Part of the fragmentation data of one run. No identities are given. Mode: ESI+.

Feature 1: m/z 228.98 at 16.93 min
m/z,Relative
104.9932,523
64.9786,1000
62.9830,73

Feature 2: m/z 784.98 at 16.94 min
m/z,Relative
784.9825,294
702.9777,349
620.9742,394
538.9705,308
456.9677,347
374.9641,302
292.9606,1000
268.9994,73
186.9958,51
128.9542,333

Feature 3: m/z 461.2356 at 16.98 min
m/z,Relative
461.2371,155
380.2357,98
379.2334,1000
320.1598,146

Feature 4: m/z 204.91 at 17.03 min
m/z,Relative
204.9139,145
164.9213,1000
149.0240,294
116.0537,37
57.0710,31

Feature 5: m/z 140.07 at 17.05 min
m/z,Relative
140.0688,1000
134.9972,178
116.9868,190
114.0898,44
98.9762,197
74.0975,455
56.9659,17

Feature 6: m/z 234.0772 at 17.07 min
m/z,Relative
234.0780,1000
193.1320,42
144.9937,878
128.9544,162
112.0741,249

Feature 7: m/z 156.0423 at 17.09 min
m/z,Relative
156.0429,1000
149.9738,28
130.0637,102
80.9168,22
74.0976,125

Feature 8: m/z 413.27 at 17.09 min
m/z,Relative
413.2681,1000
330.9249,19
317.0900,11
301.1429,80
248.9226,55
222.0144,11
189.0166,16
128.9542,251
74.9342,9
66.0567,9

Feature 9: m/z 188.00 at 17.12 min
m/z,Relative
105.9966,51
104.9932,1000
88.0226,115

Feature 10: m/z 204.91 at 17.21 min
m/z,Relative
204.9140,134
164.9212,1000
149.0241,488
116.0538,48
57.0710,38

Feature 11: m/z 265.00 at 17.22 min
m/z,Relative
256.0042,340
241.9886,1000
223.9778,436
164.9212,42

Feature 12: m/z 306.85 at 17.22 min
m/z,Relative
306.8536,641
220.1784,97
219.1755,490
164.9208,1000
88.0766,40

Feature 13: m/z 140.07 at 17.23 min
m/z,Relative
140.0689,1000
134.9972,475
116.9867,620
108.0805,19
98.9763,588
74.0975,429
56.9659,30

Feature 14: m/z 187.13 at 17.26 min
m/z,Relative
187.1273,551
130.9392,36
104.9932,1000
88.0225,510
83.0866,70

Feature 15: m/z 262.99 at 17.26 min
m/z,Relative
262.9864,190
204.9140,109
180.8953,113
164.9213,689
142.9390,295
130.0505,124
104.9933,1000

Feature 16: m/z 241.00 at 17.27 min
m/z,Relative
232.0045,774
223.9782,741
213.9933,1000
191.0114,87
165.0029,70

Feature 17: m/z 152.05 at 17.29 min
m/z,Relative
152.0479,1000
59.0741,198
58.0662,130
57.9574,13

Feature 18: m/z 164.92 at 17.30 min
m/z,Relative
164.9203,1000
160.0453,88
142.0357,403
141.0503,15
137.0301,18
124.0246,20
119.0196,128
91.0546,17
69.9725,14
62.9827,36

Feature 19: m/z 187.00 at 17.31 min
m/z,Relative
181.0290,63
163.0187,88
142.0692,86
130.9389,30
105.0488,32
104.9932,1000
88.0225,903
83.0866,140

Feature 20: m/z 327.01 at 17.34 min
m/z,Relative
251.0011,196
174.9929,505
164.9218,31
144.9282,159
128.9551,37
98.9851,1000
88.0762,35

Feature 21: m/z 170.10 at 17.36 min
m/z,Relative
170.0971,1000
128.9537,18
114.9619,22
92.0507,26
89.0719,584
83.0866,36
72.0455,310

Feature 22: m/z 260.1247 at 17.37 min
m/z,Relative
260.1252,737
242.1144,1000
212.1037,468
197.0935,147
149.0242,169
147.0762,36
144.9288,59
110.8628,34
57.0708,34

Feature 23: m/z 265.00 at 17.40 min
m/z,Relative
256.0040,282
241.9884,1000
223.9777,436

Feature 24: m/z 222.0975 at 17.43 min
m/z,Relative
222.0981,1000
186.0774,109
176.0924,509
164.9209,44
158.0821,107
103.0401,61
98.9761,35
64.9543,26
62.9827,29

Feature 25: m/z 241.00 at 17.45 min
m/z,Relative
232.0042,772
223.9770,468
213.9935,1000
212.9005,75
162.1716,51
161.0060,69
69.0008,45

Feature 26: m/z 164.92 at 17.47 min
m/z,Relative
164.9190,822
160.0460,224
142.0356,1000
137.0304,63
119.0198,228
62.9829,80

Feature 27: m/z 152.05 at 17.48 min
m/z,Relative
152.0480,1000
81.9918,13
59.0741,202
58.0663,148

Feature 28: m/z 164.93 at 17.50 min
m/z,Relative
164.9340,535
160.0463,187
142.0357,1000
137.0300,51
124.0255,77
122.9398,38
119.0200,340
62.9827,40

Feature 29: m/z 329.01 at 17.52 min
m/z,Relative
252.9978,110
251.0002,50
176.9897,162
174.9929,318
128.9543,31
98.9852,1000

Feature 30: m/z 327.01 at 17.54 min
m/z,Relative
251.0003,146
174.9931,576
144.9287,44
98.9851,1000

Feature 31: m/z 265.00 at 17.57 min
m/z,Relative
256.0045,318
241.9886,1000
223.9778,420
196.9677,32

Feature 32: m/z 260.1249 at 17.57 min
m/z,Relative
260.1258,625
251.0218,42
242.1147,1000
212.1039,633
197.0929,211
170.1998,41
149.0244,98
68.0529,38
53.0129,35

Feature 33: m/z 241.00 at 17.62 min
m/z,Relative
232.0043,659
223.9782,610
213.9932,1000
194.9242,69
60.0455,50

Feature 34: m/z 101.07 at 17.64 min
m/z,Relative
84.0895,31
83.0865,201
74.0974,87
74.0609,31
60.0455,73
59.0615,1000
55.0554,136

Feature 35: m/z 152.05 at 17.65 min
m/z,Relative
152.0480,1000
89.0607,14
59.0741,204
58.0663,163

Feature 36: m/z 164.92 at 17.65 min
m/z,Relative
164.9209,370
160.0461,190
142.0358,1000
137.0297,51
124.0249,84
119.0197,387
102.0554,39
101.0093,62
62.9828,65

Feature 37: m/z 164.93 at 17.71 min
m/z,Relative
164.9327,542
160.0459,151
143.0371,40
142.0357,1000
137.0300,40
119.0197,304
102.0557,37
62.9828,144

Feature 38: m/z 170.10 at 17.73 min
m/z,Relative
170.0972,1000
114.9621,23
93.0585,26
89.0720,645
83.0866,61
72.0455,280

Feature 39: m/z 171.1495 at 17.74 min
m/z,Relative
171.1500,1000
89.0719,522
83.0866,60
72.0455,249

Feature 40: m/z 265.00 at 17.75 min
m/z,Relative
256.0044,276
241.9885,1000
223.9778,445

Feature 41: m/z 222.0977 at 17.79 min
m/z,Relative
222.0982,1000
198.9855,41
186.0774,47
176.0925,533
158.0814,106
158.0132,34
120.0660,27
116.9866,26
103.0400,39
98.9762,32

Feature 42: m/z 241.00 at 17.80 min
m/z,Relative
232.0042,658
223.9774,531
213.9935,1000
60.0454,44

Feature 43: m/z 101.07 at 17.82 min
m/z,Relative
83.0866,198
74.0977,53
74.0612,37
59.0616,1000
55.0554,111

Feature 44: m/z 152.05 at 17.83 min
m/z,Relative
152.0481,1000
140.9752,13
100.1194,11
80.0918,10
80.0376,11
59.0742,193
58.0663,124

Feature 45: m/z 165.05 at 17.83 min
m/z,Relative
160.0466,180
143.0372,68
142.0357,1000
137.0297,135
124.0251,55
119.0200,259
111.9512,36
101.0096,47
82.9799,39
62.9829,82

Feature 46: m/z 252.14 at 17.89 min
m/z,Relative
241.9887,438
223.9779,165
176.9911,49
167.9026,36
166.1124,38
104.1081,466
98.9851,1000
69.0346,80
59.0504,61

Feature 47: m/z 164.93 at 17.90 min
m/z,Relative
164.9322,656
161.0475,41
160.0468,277
157.0122,36
143.0372,50
142.0358,1000
137.0303,59
124.0251,74
119.0197,349
62.9829,73

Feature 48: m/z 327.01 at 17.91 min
m/z,Relative
251.0010,155
174.9931,521
98.9852,1000

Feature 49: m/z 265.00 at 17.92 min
m/z,Relative
256.0044,326
241.9886,1000
223.9779,410
196.9669,30

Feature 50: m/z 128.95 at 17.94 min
m/z,Relative
112.0768,165
86.0975,110
62.9828,1000
55.0553,90

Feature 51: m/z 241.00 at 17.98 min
m/z,Relative
232.0044,592
223.9781,451
213.9934,1000
195.8554,47
147.0134,37

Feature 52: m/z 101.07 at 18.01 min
m/z,Relative
101.0720,36
83.0866,241
74.0975,46
74.0610,41
60.0456,34
59.0615,1000
55.0554,150

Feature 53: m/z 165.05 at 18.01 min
m/z,Relative
160.0463,153
143.0365,40
142.0356,1000
137.0301,69
124.0250,58
119.0196,363
102.0555,39
96.0658,36
62.9828,34
58.0157,34

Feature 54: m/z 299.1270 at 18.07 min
m/z,Relative
243.0646,139
187.0017,1000
130.9392,374
57.0710,50

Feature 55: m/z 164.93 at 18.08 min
m/z,Relative
164.9315,714
160.0466,161
143.0367,50
142.0355,1000
137.0300,68
124.0254,56
119.0195,372
101.0097,42
62.9828,91
61.9142,31

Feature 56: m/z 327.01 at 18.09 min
m/z,Relative
251.0007,138
174.9928,471
98.9850,1000
88.0766,33

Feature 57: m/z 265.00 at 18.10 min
m/z,Relative
256.0040,311
241.9884,1000
223.9778,432

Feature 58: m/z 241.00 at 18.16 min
m/z,Relative
232.0044,692
223.9772,404
213.9935,1000

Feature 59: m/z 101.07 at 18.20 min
m/z,Relative
84.0900,36
83.0866,205
74.0975,103
74.0610,67
72.0819,38
60.0455,75
59.0615,1000
55.0554,124

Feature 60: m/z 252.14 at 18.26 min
m/z,Relative
241.9887,522
223.9780,197
174.9932,69
162.9669,50
146.1677,40
137.0254,38
132.1026,46
104.1078,442
98.9850,1000
59.0502,74

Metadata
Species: Pseudomonas_sp
MS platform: Q Exactive
Preparation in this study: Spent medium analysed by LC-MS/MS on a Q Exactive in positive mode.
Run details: treatment: bacterial isolate incubation in plant exudates; material: spent medium; strain: URHB0015; method: Q Exactive, positive mode, LC-MS/MS
Project: Avena isolates exudates uptake
Tags: Avena, isolates, exudates, uptake
Repository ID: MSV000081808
